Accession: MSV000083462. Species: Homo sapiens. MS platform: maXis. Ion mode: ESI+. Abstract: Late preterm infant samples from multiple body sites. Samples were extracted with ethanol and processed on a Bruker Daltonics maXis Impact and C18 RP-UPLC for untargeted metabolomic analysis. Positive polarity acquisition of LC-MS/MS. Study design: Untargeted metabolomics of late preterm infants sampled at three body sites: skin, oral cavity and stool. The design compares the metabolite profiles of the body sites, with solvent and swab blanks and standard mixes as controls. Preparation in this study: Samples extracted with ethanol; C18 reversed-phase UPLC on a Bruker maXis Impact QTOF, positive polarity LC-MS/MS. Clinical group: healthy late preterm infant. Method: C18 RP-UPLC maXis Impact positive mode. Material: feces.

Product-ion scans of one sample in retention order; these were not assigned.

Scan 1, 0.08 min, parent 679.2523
337.1045 522
338.1088 107
365.1363 999
366.1377 203

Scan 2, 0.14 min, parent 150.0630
77.0394 132
95.0498 253
105.0345 999
106.0380 66

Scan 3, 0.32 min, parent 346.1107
97.0288 198
127.0403 200
143.0197 165
145.0366 180
161.0289 469
162.0320 174
173.0287 337
174.0436 236
183.0517 463
184.0502 182
185.0300 351
187.0455 389
191.0360 190
192.0549 194
197.0277 129
200.0436 130
203.0409 457
215.0412 263
221.0495 212
245.0509 999
246.0533 285
247.0472 135
256.0805 145
257.0490 127
263.0606 621
264.0669 132
265.0629 156
283.0775 185

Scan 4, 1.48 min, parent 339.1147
105.0355 319
131.0005 117
149.0151 188
151.0110 149
163.0768 329
167.0248 104
169.0209 103
173.0140 57
191.0212 85
225.1157 54
247.0500 60
337.1090 999

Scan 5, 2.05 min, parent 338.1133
105.0324 163
131.0021 381
149.0081 206
151.0089 143
169.0227 351
191.0207 169
215.0267 161
338.1145 999

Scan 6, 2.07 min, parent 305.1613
105.0351 12
122.0376 15
137.0618 165
138.0660 14
149.0135 14
153.0690 10
305.1624 999

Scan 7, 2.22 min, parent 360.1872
105.0350 824
106.0387 54
163.0780 999
164.0809 105
170.0594 49
185.0828 103

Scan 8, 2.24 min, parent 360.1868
105.0350 549
106.0385 57
153.0550 51
163.0779 999
164.0811 100
170.0633 62
185.0852 99
215.0232 49

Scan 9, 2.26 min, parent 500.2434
72.0835 188
74.0621 51
116.0730 240
143.0477 61
149.0658 49
185.0592 385
215.1409 99
240.1012 377
258.1124 233
259.1182 41
268.0981 999
269.0998 151
286.1073 508
287.1117 110
339.1727 185
367.1677 238
385.1890 46

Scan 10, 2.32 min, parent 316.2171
102.0930 298
105.0355 412
123.1185 92
149.0623 999
150.0657 117
316.2164 67

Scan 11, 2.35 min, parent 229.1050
95.0515 83
105.0362 110
125.0725 449
149.0603 77
153.1037 151
181.1007 999
182.1018 45

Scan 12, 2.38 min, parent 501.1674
72.0820 31
116.0732 82
167.0748 22
185.0579 105
185.0839 65
215.1451 30
240.1012 101
258.1147 62
261.0679 23
268.0978 328
269.1028 60
286.1090 111
317.0952 34
339.1772 58
367.1716 62
368.1724 25
501.1676 999

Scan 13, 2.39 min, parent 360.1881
87.0453 88
95.0537 42
105.0358 731
106.0369 41
129.0718 43
131.0734 47
156.0835 505
157.0885 46
163.0519 43
163.0785 999
164.0824 186
167.0724 80
168.0837 67
181.0556 118
183.0951 48
196.1508 44
197.1364 48
229.0996 94

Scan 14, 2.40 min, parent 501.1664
72.0867 42
116.0729 121
169.0472 38
185.0598 106
213.1254 43
229.0624 44
240.1042 83
258.1140 108
268.0986 296
283.1577 44
286.1088 151
317.0919 46
339.1698 61
367.1663 82
369.1216 42
501.1647 999

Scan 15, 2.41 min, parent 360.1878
87.0440 125
105.0355 815
106.0408 56
156.0836 519
163.0784 999
164.0813 48
167.0736 250
181.0576 70
183.0955 86
188.0755 51
197.1295 46
201.1282 55

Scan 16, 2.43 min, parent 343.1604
86.0978 75
105.0352 850
106.0394 70
153.0525 54
154.1629 145
155.1206 63
163.0785 999
164.0840 98
185.0854 65
201.1271 54
215.0316 48
231.1398 51

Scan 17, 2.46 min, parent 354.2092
108.0830 117
136.0780 138
153.1033 41
178.1261 366
179.1295 45
206.1224 69
221.1694 999
222.1714 98
249.1623 53
311.1646 63

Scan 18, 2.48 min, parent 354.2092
108.0826 134
136.0787 170
153.1049 67
178.1257 326
179.1294 46
193.1711 43
198.0789 46
206.1212 68
221.1687 999
222.1722 123
249.1652 85

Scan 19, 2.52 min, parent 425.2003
70.0672 121
105.0375 76
114.0571 64
116.0729 339
120.0836 198
162.0942 59
174.0945 63
180.9927 58
183.1511 175
198.0937 226
210.0942 59
211.1495 50
213.1279 491
214.1271 48
228.1045 69
229.1136 63
242.1089 79
246.1165 141
247.1238 94
263.1474 99
264.1278 999
265.1317 145
282.1400 115
341.1553 660
342.1622 80
389.1777 605
390.1790 167
407.1961 113

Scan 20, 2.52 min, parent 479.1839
85.0315 131
115.0420 142
133.0522 165
153.0573 261
154.0634 92
167.0722 408
170.0603 216
178.0667 194
181.0899 108
182.0606 163
185.0847 939
186.0878 166
194.0618 660
195.0694 240
197.0843 849
209.0840 980
210.0883 175
221.0856 124
223.1001 107
227.0953 561
228.0992 95
235.0997 125
251.0965 313
251.1296 999
252.1325 103
263.0969 342
281.1086 300
407.0632 105

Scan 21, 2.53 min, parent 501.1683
153.0569 22
154.0634 9
158.9999 10
170.0580 11
181.0987 9
185.0160 9
185.0853 101
186.0857 15
187.0888 10
189.0119 12
213.1315 12
219.0245 23
229.0732 16
235.1006 9
241.1472 11
251.1320 12
257.0463 9
268.0820 15
272.1898 14
313.0649 20
317.0898 26
338.1177 16
369.1222 10
403.0941 20
404.0980 11
471.1214 14
486.1437 11
501.1676 999

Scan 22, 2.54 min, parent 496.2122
133.0529 43
153.0587 184
154.0618 54
170.0583 52
185.0846 999
186.0877 121
194.0619 63
197.0841 63
209.0844 110
227.0977 68
251.0973 49

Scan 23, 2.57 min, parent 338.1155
131.0046 278
134.0724 259
149.0155 351
151.0093 433
163.0912 326
169.0183 490
226.1634 525
267.0571 240
277.1967 360
296.1723 303
322.1481 597
338.1139 999

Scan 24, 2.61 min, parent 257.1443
79.0571 52
105.0403 45
105.0728 228
106.0734 43
107.0842 41
122.0395 61
131.0033 56
133.0671 309
137.0629 999
149.0149 55
163.0780 75
165.0933 122
175.0799 49
191.1617 43

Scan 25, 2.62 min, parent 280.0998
92.0518 365
93.0563 41
95.0629 46
108.0469 599
109.0501 44
110.0626 58
122.0741 78
124.0896 999
125.0921 80
156.0149 472
157.0175 44
186.0372 137
204.0480 615
205.0503 60
213.1180 194

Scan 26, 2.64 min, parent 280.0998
92.0518 376
93.0568 41
95.0626 52
108.0468 596
109.0502 45
110.0624 57
122.0741 89
124.0896 999
125.0744 44
125.0923 78
156.0148 463
157.0177 41
186.0373 128
204.0481 585
205.0502 52
213.1183 197

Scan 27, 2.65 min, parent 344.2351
89.0617 539
95.0526 50
105.0356 892
105.0719 43
106.0394 40
108.0468 48
133.0889 624
144.1057 42
153.1009 42
156.1049 41
163.0781 999
164.0804 65
177.1164 177
226.1392 82
261.0732 40
272.1393 53
327.2086 53

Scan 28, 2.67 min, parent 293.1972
81.0726 214
84.0836 108
95.0877 43
99.0466 92
100.0230 184
101.0267 100
102.0938 902
103.0972 78
105.0024 52
123.1191 490
124.1256 42
128.1100 104
145.0521 629
146.0293 355
184.1749 45
193.1438 83
202.1117 999
203.1146 107
228.1262 98

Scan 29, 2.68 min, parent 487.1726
86.1005 42
116.0753 48
178.1290 56
192.0674 43
209.0838 455
216.1262 152
229.1605 82
265.1580 343
266.1635 65
293.1587 108
301.0783 999
302.0834 97
303.0785 61
406.2478 47
454.2654 47

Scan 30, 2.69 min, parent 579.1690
116.0715 56
267.1246 56
299.1519 101
301.0792 999
302.0832 105
303.0835 85
337.1121 259
338.1144 60
365.1424 62

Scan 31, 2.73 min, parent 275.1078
92.0521 205
108.0471 259
109.0672 56
118.0667 58
121.0648 54
124.0891 531
129.0724 57
130.0695 165
132.0469 110
142.0700 95
146.0671 64
149.0166 60
151.0802 65
156.0148 190
156.0832 668
158.0637 233
158.1026 65
159.0956 181
160.0821 62
168.0851 138
184.0791 999
185.0844 94
194.0640 70
202.0903 525
203.0893 64
204.0478 264
212.0770 93
213.1192 108

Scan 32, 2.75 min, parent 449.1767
130.0681 176
146.0630 69
156.0842 61
183.0954 220
184.0796 943
185.0821 130
188.0740 105
229.1023 999
230.1055 178
257.0963 54
281.0976 40

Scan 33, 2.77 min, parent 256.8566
79.0568 47
81.0722 166
84.0831 184
85.0666 51
95.0896 76
99.0484 54
101.0273 60
102.0938 999
103.0962 46
105.0428 42
123.1197 407
124.1229 54
128.1118 190
145.0528 345
149.0131 54
202.1122 391
203.1164 57

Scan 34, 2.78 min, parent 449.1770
130.0679 198
156.0840 71
183.0955 269
184.0795 781
185.0829 91
188.0745 100
229.1022 999
230.1052 140

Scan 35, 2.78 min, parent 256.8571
81.0727 188
84.0836 174
85.0676 51
95.0873 95
102.0940 999
105.0359 59
111.0826 40
123.1193 286
128.1101 46
145.0522 369
202.1120 237

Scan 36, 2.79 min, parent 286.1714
70.0684 50
126.0580 93
128.0726 144
142.0899 97
144.0691 559
145.0707 54
154.0549 87
172.0642 999
173.0693 77
240.1640 91

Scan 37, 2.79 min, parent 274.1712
86.0622 128
87.0463 101
114.0576 999
115.0613 65
142.0529 247
160.0663 85

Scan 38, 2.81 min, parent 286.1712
107.0536 57
126.0576 132
128.0723 111
135.0853 52
144.0691 396
154.0552 78
163.0791 99
167.0737 357
168.0789 48
172.0646 999
173.0683 84
195.1046 98
215.0260 51
240.1649 57
284.1613 84

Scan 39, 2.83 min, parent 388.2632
89.0619 999
90.0656 54
107.0732 40
133.0891 922
134.0923 50
177.1160 327
221.1438 44
327.2079 42
371.2351 112

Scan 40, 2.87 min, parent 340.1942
70.0677 305
84.0468 295
86.0982 119
105.0361 223
132.1048 69
163.0792 162
181.1011 999
182.1046 111
209.0967 247
210.0997 47
229.1604 100
338.1178 49

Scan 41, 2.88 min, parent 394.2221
70.0675 496
86.0993 42
105.0370 58
127.0893 127
132.1060 44
141.0690 231
151.0408 103
155.0847 102
169.0655 104
179.0731 42
183.0798 140
183.1532 426
190.0905 44
208.1014 45
229.1607 999
234.1374 51
238.1244 53
266.1203 241
351.2123 108
394.2206 738

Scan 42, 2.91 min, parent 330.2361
105.0360 273
116.1103 346
123.1195 105
149.0629 999
150.0682 52
330.2357 44

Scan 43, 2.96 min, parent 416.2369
99.0468 50
102.0940 66
115.0413 110
123.1195 284
145.0525 120
159.0685 298
202.1120 486
203.1155 48
216.1281 999
217.1307 116
242.1420 69
416.2379 228

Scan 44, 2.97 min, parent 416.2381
81.0724 66
84.0826 43
89.0617 63
99.0464 46
102.0935 93
115.0413 87
123.1195 290
133.0895 61
145.0533 279
159.0689 189
202.1118 999
203.1146 59
216.1279 606
217.1320 51
228.1283 56
242.1421 46
416.2383 208

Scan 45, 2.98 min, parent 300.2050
81.0728 237
84.0834 165
99.0461 157
102.0938 934
103.0973 55
105.0369 43
115.0413 201
123.1196 682
124.1237 83
128.1102 110
145.0525 473
159.0686 358
193.1440 200
202.1123 999
203.1154 131
213.0481 83
216.1276 585
217.1333 67
228.1271 55
231.0598 234
249.0705 137
284.1912 49

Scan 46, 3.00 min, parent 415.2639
89.0623 290
115.0412 74
123.1198 185
133.0888 368
145.0532 319
159.0694 45
173.1317 53
202.1114 999
203.1142 51
215.1435 56
216.1275 189
231.0604 49
241.1117 66
249.0710 59

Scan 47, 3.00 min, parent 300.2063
81.0727 220
84.0829 121
86.0993 108
95.0865 52
99.0453 202
102.0938 832
103.0967 68
115.0416 122
123.1197 472
124.1232 42
128.1108 58
143.1217 81
145.0532 350
159.0701 163
193.1439 105
202.1126 999
203.1145 103
213.0478 106
216.1272 254
228.1274 61
231.0604 260
249.0698 219

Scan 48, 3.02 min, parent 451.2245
70.0670 34
86.1011 13
110.0754 20
116.0731 36
120.0827 21
137.0952 13
157.1001 12
176.0841 14
181.1019 21
191.0864 17
209.0999 17
213.1267 68
231.0615 13
249.0708 44
249.1251 13
265.1472 17
277.1096 32
279.1252 24
302.1637 18
346.1595 42
347.1567 14
363.1860 29
393.2177 235
394.2247 33
435.2300 33
446.2245 12
449.2498 15
451.2250 999

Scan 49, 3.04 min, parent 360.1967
70.0673 118
86.0991 80
105.0361 766
106.0384 90
116.0733 140
120.0831 266
155.1184 54
156.1052 44
163.0787 999
164.0827 126
200.1425 51
201.1298 52
213.1268 269
217.1379 84
263.1452 62
360.2013 48

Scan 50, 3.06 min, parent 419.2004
86.0985 54
116.0742 87
120.0811 54
128.0713 49
132.0838 63
138.0554 85
156.0873 48
167.0775 52
190.0680 50
201.1017 45
202.1153 110
209.0560 120
213.1298 53
217.0812 128
219.1180 45
227.0960 54
233.0808 87
235.0921 204
259.0818 57
276.1375 97
304.1328 59
322.1461 438
419.1997 999

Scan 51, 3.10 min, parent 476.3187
87.0477 41
89.0624 804
131.0731 42
133.0893 999
134.0927 79
177.1166 387
184.0806 116
216.1293 62
221.1432 65
229.1027 143
459.2923 147
